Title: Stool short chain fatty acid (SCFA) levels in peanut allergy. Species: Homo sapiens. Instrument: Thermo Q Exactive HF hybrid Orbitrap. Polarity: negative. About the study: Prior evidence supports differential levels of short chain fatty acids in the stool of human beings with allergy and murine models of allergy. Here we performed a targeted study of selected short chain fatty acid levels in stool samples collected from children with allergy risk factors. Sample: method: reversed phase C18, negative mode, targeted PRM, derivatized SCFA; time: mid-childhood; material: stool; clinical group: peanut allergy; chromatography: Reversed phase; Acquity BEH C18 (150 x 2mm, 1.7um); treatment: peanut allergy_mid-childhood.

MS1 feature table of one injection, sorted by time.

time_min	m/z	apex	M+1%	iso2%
7.70	174.914	9.3e3	-	-
7.70	155.931	6.6e3	-	-
7.70	189.888	6.2e3	-	-
7.70	200.919	6.6e3	-	-
7.70	183.007	6.2e3	-	-
7.71	209.921	1.2e4	-	-
7.71	314.851	6.9e3	-	-
7.71	297.017	6.0e3	-	-
7.71	379.004	6.0e3	-	-
7.71	190.993	1.2e4	-	-
7.72	215.013	6.0e3	-	-
7.72	372.902	5.9e3	-	-
7.72	191.019	6.8e3	-	-
7.73	223.028	1.9e4	-	-
7.73	158.892	6.2e3	-	-
7.73	241.039	2.3e4	-	-
7.73	170.987	1.7e4	-	-
7.73	209.920	1.1e4	-	-
7.73	365.008	7.2e3	-	-
7.73	214.048	6.6e3	-	-
7.74	266.078	1.3e4	-	-
7.74	174.998	9.8e3	-	-
7.75	235.861	2.2e4	-	-
7.75	194.855	6.3e3	-	-
7.75	186.982	5.9e3	-	-
7.76	190.993	1.3e4	-	-
7.76	355.862	6.5e3	-	-
7.76	297.017	6.3e3	-	-
7.76	327.047	6.2e3	-	-
7.77	235.990	2.2e4	-	-
7.77	273.000	7.6e3	-	-
7.77	181.011	7.4e3	-	-
7.77	217.013	6.7e3	-	-
7.77	212.998	6.6e3	-	-
7.78	209.921	1.4e4	-	-
7.78	395.035	8.8e3	-	-
7.78	293.026	6.0e3	-	-
7.78	161.893	5.9e3	-	-
7.79	332.922	7.7e3	-	-
7.79	235.861	2.3e4	-	-
7.79	174.914	9.0e3	-	-
7.79	318.875	7.1e3	-	-
7.79	195.002	5.9e3	-	-
7.80	269.845	6.5e3	-	-
7.80	171.102	1.5e4	-	-
7.80	301.048	6.6e3	-	-
7.80	298.887	6.3e3	-	-
7.80	377.044	6.1e3	-	-
7.81	303.027	1.2e4	-	-
7.81	209.921	1.2e4	-	-
7.81	235.990	2.2e4	-	-
7.81	170.987	1.4e4	-	-
7.81	308.089	1.1e4	-	-
7.81	212.998	6.9e3	-	-
7.81	201.054	6.6e3	-	-
7.82	301.032	7.2e3	-	-
7.82	297.000	6.3e3	-	-
7.82	158.081	6.5e3	-	-
7.82	259.021	6.2e3	-	-
7.82	365.024	6.0e3	-	-
7.82	337.013	5.9e3	-	-
7.83	385.169	7.2e3	-	-
7.83	227.966	6.6e3	-	-
7.83	340.115	6.2e3	-	-
7.83	294.982	1.7e4	-	-
7.83	264.994	7.7e3	-	-
7.84	222.983	7.3e3	-	-
7.84	229.901	7.1e3	-	-
7.84	268.986	2.1e4	-	-
7.84	292.006	8.9e3	-	-
7.84	260.004	7.6e3	-	-
7.84	216.993	6.3e3	-	-
7.84	335.013	6.0e3	-	-
7.85	347.034	6.4e3	-	-
7.85	235.992	2.0e4	-	-
7.85	277.995	1.0e4	-	-
7.85	442.894	8.4e3	-	-
7.86	311.016	7.4e3	-	-
7.86	286.079	8.9e3	-	-
7.87	250.102	2.7e4	-	-
7.87	296.108	2.5e4	-	-
7.87	209.921	1.2e4	-	-
7.87	343.090	7.3e3	-	-
7.87	355.004	7.2e3	-	-
7.87	230.989	6.9e3	-	-
7.88	313.098	8.3e3	-	-
7.88	316.071	7.0e3	-	-
7.88	305.126	2.4e4	-	-
7.88	226.900	8.1e3	-	-
7.88	168.029	7.9e3	-	-
7.88	271.041	7.0e3	-	-
7.88	361.013	6.7e3	-	-
7.89	350.013	2.1e4	-	-
7.89	273.063	1.8e4	-	-
7.89	314.991	6.1e3	-	-
7.89	173.081	8.3e3	-	-
7.89	287.913	6.0e3	-	-
7.89	449.007	7.0e3	-	-
7.89	488.829	6.8e3	-	-
7.90	247.084	1.9e4	-	-
7.90	331.952	1.5e4	-	-
7.90	293.089	1.8e4	-	-
7.90	202.116	6.6e3	-	-
7.91	235.861	2.2e4	-	-
7.91	358.995	9.5e3	-	-
7.91	174.914	9.5e3	-	-
7.91	405.001	6.0e3	-	-
7.91	257.919	7.3e3	-	-
7.91	242.875	5.9e3	-	-
7.92	170.987	1.7e4	-	-
7.92	174.998	8.3e3	-	-
7.92	297.017	6.7e3	-	-
7.92	321.923	1.2e4	-	-
7.92	209.921	1.1e4	-	-
7.92	377.044	7.3e3	-	-
7.92	317.830	7.2e3	-	-
7.92	436.877	5.9e3	-	-
7.92	321.066	1.8e4	-	-
7.92	201.015	1.0e4	-	-
7.92	429.860	7.3e3	-	-
7.93	308.890	2.0e4	-	-
7.93	223.091	1.0e4	-	-
7.93	206.007	8.2e3	-	-
7.93	212.998	7.0e3	-	-
7.93	322.060	2.6e4	-	-
7.93	184.024	2.1e4	-	-
7.93	310.887	1.3e4	-	-
7.93	417.001	9.2e3	-	-
7.93	328.948	7.5e3	-	-
7.93	318.919	6.7e3	-	-
7.94	175.993	2.7e4	-	-
7.94	354.071	1.4e4	-	-
7.94	266.948	1.3e4	-	-
7.94	237.945	8.2e3	-	-
7.94	349.079	1.9e4	-	-
7.94	291.884	6.7e3	-	-
7.95	229.937	6.4e3	-	-
7.95	183.007	6.3e3	-	-
7.95	319.926	1.2e4	-	-
7.95	252.012	6.3e3	-	-
7.96	166.926	9.1e3	-	-
7.96	295.041	6.0e3	-	-
7.96	190.001	6.0e3	-	-
7.96	214.048	6.0e3	-	-
7.96	333.938	6.3e3	-	-
7.96	191.019	6.8e3	-	-
7.97	413.026	1.1e4	-	-
7.97	248.979	9.9e3	-	-
7.97	202.993	9.4e3	-	-
7.97	365.024	6.8e3	-	-
7.97	318.875	6.3e3	-	-
7.97	158.081	6.1e3	-	-
7.97	265.886	6.0e3	-	-
7.98	185.081	7.7e3	-	-
7.98	287.913	6.1e3	-	-
7.98	463.023	5.9e3	-	-
7.98	235.990	2.1e4	-	-
7.98	165.018	1.6e4	-	-
7.98	368.129	8.1e3	-	-
7.98	317.023	8.0e3	-	-
7.98	195.024	7.7e3	-	-
7.98	184.895	7.5e3	-	-
7.99	329.955	2.3e4	-	-
7.99	194.905	8.6e3	-	-
7.99	346.997	7.9e3	-	-
7.99	155.012	5.9e3	-	-
7.99	235.863	1.9e4	-	-
7.99	209.921	1.2e4	-	-
7.99	219.045	1.1e4	-	-
7.99	164.897	9.3e3	-	-
7.99	228.963	9.0e3	-	-
7.99	339.200	8.4e3	-	-
7.99	211.830	7.6e3	-	-
7.99	215.013	7.4e3	-	-
7.99	307.875	6.3e3	-	-
7.99	222.983	6.3e3	-	-
7.99	259.934	6.2e3	-	-
7.99	248.068	1.3e4	-	-
7.99	320.998	7.4e3	-	-
8.00	291.200	1.5e4	-	-
8.00	323.079	1.3e4	-	-
8.00	339.984	1.1e4	-	-
8.00	300.992	1.0e4	-	-
8.00	363.095	9.3e3	-	-
8.00	264.987	9.0e3	-	-
8.00	202.997	7.0e3	-	-
8.00	301.032	6.5e3	-	-
8.00	187.018	1.4e4	-	-
8.00	248.080	1.1e4	-	-
8.01	229.132	2.4e4	-	-
8.01	336.076	2.3e4	-	-
8.01	190.993	1.5e4	-	-
8.01	228.908	1.3e4	-	-
8.01	248.999	9.7e3	-	-
8.01	181.011	8.6e3	-	-
8.01	185.006	7.1e3	-	-
8.01	314.874	6.6e3	-	-
8.02	253.010	1.9e4	-	-
8.02	256.985	1.8e4	-	-
8.02	216.853	1.6e4	-	-
